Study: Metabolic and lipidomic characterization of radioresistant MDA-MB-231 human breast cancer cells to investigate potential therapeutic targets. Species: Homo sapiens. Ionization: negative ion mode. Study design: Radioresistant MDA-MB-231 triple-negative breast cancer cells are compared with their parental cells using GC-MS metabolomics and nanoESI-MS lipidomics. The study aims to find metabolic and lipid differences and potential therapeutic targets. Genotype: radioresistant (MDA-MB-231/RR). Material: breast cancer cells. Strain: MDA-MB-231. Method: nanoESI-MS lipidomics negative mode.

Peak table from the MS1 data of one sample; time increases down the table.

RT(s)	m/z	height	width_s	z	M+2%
71	750.4	3.4e3	1	-	-
71	636.1	3.1e3	9	-	-
71	790.3	5.6e3	7	-	-
71	534.1	3.8e3	10	-	-
71	654.2	3.5e3	4	-	-
71	575.2	3.4e3	3	-	-
71	630.2	3.3e3	1	-	-
71	844.5	3.3e3	4	-	-
71	1089.4	3.3e3	7	1	-
71	551.7	3.1e3	4	-	-
71	742.6	2.9e3	2	-	-
71	611.2	7.2e3	20	-	-
71	831.9	3.5e3	6	-	-
71	886.6	7.5e3	5	-	-
71	615.8	6.8e3	2	-	-
71	614.0	6.2e3	12	-	-
71	606.6	6.2e3	4	-	-
71	748.5	5.6e3	5	-	-
71	579.9	5.0e3	7	-	-
71	818.7	4.1e3	1	-	-
71	758.5	3.9e3	5	-	-
71	721.5	3.7e3	4	-	-
71	626.4	3.4e3	6	-	-
71	816.6	2.9e3	4	-	-
71	557.6	4.3e3	1	-	-
71	1040.4	4.2e3	4	-	-
71	1064.9	3.6e3	1	-	-
71	745.5	3.3e3	13	1	-
71	1046.7	3.1e3	2	-	-
71	1062.0	3.0e3	5	-	-
71	598.2	4.0e3	5	-	-
71	805.6	4.0e3	12	-	-
71	638.2	3.9e3	5	-	-
71	589.3	3.6e3	6	-	-
71	557.9	3.2e3	1	-	-
71	600.5	3.0e3	2	-	-
71	809.9	5.4e3	7	-	-
71	806.0	5.0e3	23	-	-
71	556.4	4.3e3	8	-	-
71	864.7	4.0e3	5	-	-
